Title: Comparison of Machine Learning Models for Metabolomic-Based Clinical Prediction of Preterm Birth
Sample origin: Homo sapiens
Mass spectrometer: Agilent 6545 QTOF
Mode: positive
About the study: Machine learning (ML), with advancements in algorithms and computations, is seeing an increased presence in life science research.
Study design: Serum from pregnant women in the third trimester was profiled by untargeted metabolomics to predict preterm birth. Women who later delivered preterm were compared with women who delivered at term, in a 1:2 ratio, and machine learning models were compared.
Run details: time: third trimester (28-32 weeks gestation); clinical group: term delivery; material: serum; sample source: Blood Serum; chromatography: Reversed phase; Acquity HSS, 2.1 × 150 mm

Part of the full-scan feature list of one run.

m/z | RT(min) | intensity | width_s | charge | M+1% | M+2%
239.088 | 3.81 | 3.1e3 | 8 | 1 | 14 | -
144.102 | 3.81 | 2.9e3 | 4 | - | - | -
125.107 | 3.81 | 2.0e3 | 4 | - | - | -
556.308 | 3.81 | 2.0e3 | 9 | - | - | -
178.083 | 3.81 | 3.7e3 | 4 | - | - | -
140.068 | 3.81 | 2.3e3 | 16 | - | - | -
546.295 | 3.81 | 2.1e3 | 10 | 1 | 22 | -
165.091 | 3.81 | 1.6e3 | 3 | - | - | -
156.102 | 3.81 | 1.4e3 | 10 | - | - | -
283.114 | 3.81 | 1.3e3 | 22 | 1 | 22 | -
344.156 | 3.81 | 1.0e3 | 3 | - | - | -
259.114 | 3.82 | 6.8e3 | 3 | - | - | -
197.078 | 3.82 | 5.5e3 | 7 | - | - | -
102.091 | 3.82 | 4.3e3 | 4 | - | - | -
271.114 | 3.82 | 3.3e3 | 5 | - | - | -
160.169 | 3.82 | 1.9e3 | 4 | - | - | -
229.104 | 3.83 | 6.6e3 | 3 | 1 | 11 | -
139.075 | 3.83 | 1.8e3 | 8 | - | - | -
295.128 | 3.83 | 1.6e3 | 4 | - | - | -
197.128 | 3.83 | 1.6e3 | 4 | - | - | -
501.266 | 3.83 | 1.5e3 | 17 | 1 | 33 | -
210.081 | 3.83 | 1.1e3 | 6 | - | - | -
152.107 | 3.83 | 1.1e3 | 4 | - | - | -
146.059 | 3.83 | 1.4e3 | 5 | - | - | -
291.131 | 3.83 | 1.1e3 | 6 | - | - | -
506.303 | 3.83 | 1.0e3 | 11 | - | - | -
111.080 | 3.84 | 1.3e3 | 6 | - | - | -
243.083 | 3.84 | 2.6e3 | 6 | - | - | -
245.134 | 3.84 | 1.8e3 | 4 | - | - | -
333.114 | 3.84 | 1.3e3 | 3 | - | - | -
290.158 | 3.84 | 1.3e3 | 3 | - | - | -
361.172 | 3.84 | 1.1e3 | 3 | - | - | -
118.065 | 3.84 | 9.3e2 | 4 | - | - | -
505.300 | 3.85 | 3.6e3 | 10 | - | - | -
483.256 | 3.86 | 5.2e3 | 15 | - | - | -
97.065 | 3.86 | 1.3e3 | 6 | - | - | -
529.291 | 3.86 | 2.4e3 | 10 | - | - | -
484.265 | 3.86 | 1.9e3 | 6 | - | - | -
237.109 | 3.86 | 1.1e3 | 4 | - | - | -
225.073 | 3.87 | 4.1e3 | 13 | - | - | -
185.115 | 3.87 | 4.1e3 | 3 | - | - | -
215.088 | 3.87 | 3.3e3 | 3 | 1 | 9 | -
285.129 | 3.87 | 2.5e3 | 6 | 1 | 14 | 20
294.132 | 3.87 | 2.4e3 | 6 | - | - | -
543.277 | 3.87 | 1.9e3 | 20 | - | - | -
409.203 | 3.87 | 1.2e3 | 4 | - | - | -
307.128 | 3.87 | 4.5e3 | 8 | - | - | -
524.282 | 3.87 | 1.6e3 | 3 | 1 | 27 | -
389.177 | 3.87 | 1.4e3 | 5 | - | - | -
195.099 | 3.88 | 6.9e3 | 4 | - | - | -
115.075 | 3.88 | 9.3e2 | 4 | - | - | -
256.154 | 3.88 | 9.3e2 | 4 | - | - | -
196.094 | 3.89 | 6.6e3 | 3 | - | - | -
193.046 | 3.89 | 4.9e3 | 5 | 1 | 10 | -
138.091 | 3.89 | 2.7e3 | 4 | - | - | -
257.135 | 3.89 | 1.3e3 | 5 | - | - | -
310.127 | 3.89 | 1.2e3 | 5 | - | - | -
191.044 | 3.89 | 1.1e3 | 3 | - | - | -
308.130 | 3.89 | 9.8e2 | 5 | - | - | -
223.094 | 3.89 | 3.8e3 | 4 | - | - | -
171.065 | 3.89 | 3.3e3 | 5 | 1 | 11 | -
308.110 | 3.89 | 1.2e3 | 3 | - | - | -
246.169 | 3.91 | 6.8e3 | 3 | 1 | 15 | -
233.126 | 3.91 | 4.4e3 | 4 | - | - | -
250.083 | 3.91 | 1.3e3 | 6 | - | - | -
179.127 | 3.91 | 5.6e3 | 3 | 1 | 10 | -
243.119 | 3.91 | 4.9e3 | 7 | 1 | 13 | -
330.177 | 3.91 | 2.9e3 | 3 | 1 | 16 | -
199.057 | 3.91 | 2.8e3 | 4 | - | - | -
123.095 | 3.91 | 1.6e3 | 12 | - | - | -
196.154 | 3.91 | 1.2e3 | 3 | - | - | -
240.158 | 3.91 | 1.1e3 | 3 | - | - | -
225.159 | 3.91 | 9.8e2 | 4 | - | - | -
359.166 | 3.92 | 1.7e3 | 6 | - | - | -
208.094 | 3.92 | 1.2e3 | 4 | - | - | -
144.102 | 3.92 | 5.6e3 | 4 | 1 | 8 | -
125.107 | 3.92 | 2.4e3 | 4 | - | - | -
478.250 | 3.92 | 2.0e3 | 7 | - | - | -
88.039 | 3.92 | 1.7e3 | 4 | - | - | -
521.295 | 3.92 | 9.9e2 | 10 | - | - | -
125.059 | 3.93 | 6.7e3 | 4 | 1 | 8 | -
404.214 | 3.93 | 4.6e3 | 8 | - | - | -
191.029 | 3.93 | 1.9e3 | 4 | - | - | -
289.124 | 3.93 | 5.6e3 | 4 | 1 | 13 | -
147.040 | 3.93 | 2.1e3 | 4 | - | - | -
194.117 | 3.94 | 4.0e3 | 4 | 1 | 15 | -
195.062 | 3.94 | 1.4e3 | 9 | - | - | -
77.038 | 3.94 | 1.4e3 | 4 | - | - | -
101.020 | 3.95 | 6.3e3 | 4 | - | - | -
105.033 | 3.95 | 6.3e3 | 3 | 1 | 8 | -
206.012 | 3.95 | 3.7e3 | 3 | 1 | 10 | -
176.068 | 3.95 | 2.3e3 | 4 | - | - | -
303.132 | 3.95 | 2.2e3 | 4 | 1 | 18 | -
183.078 | 3.95 | 2.1e3 | 5 | 2 | 16 | -
247.078 | 3.95 | 1.8e3 | 4 | - | - | -
141.033 | 3.95 | 1.2e3 | 3 | - | - | -
160.133 | 3.95 | 1.1e3 | 4 | - | - | -
192.063 | 3.95 | 5.0e3 | 4 | - | - | -
80.507 | 3.95 | 2.9e3 | 4 | - | - | -
255.170 | 3.95 | 2.9e3 | 3 | 1 | 14 | -
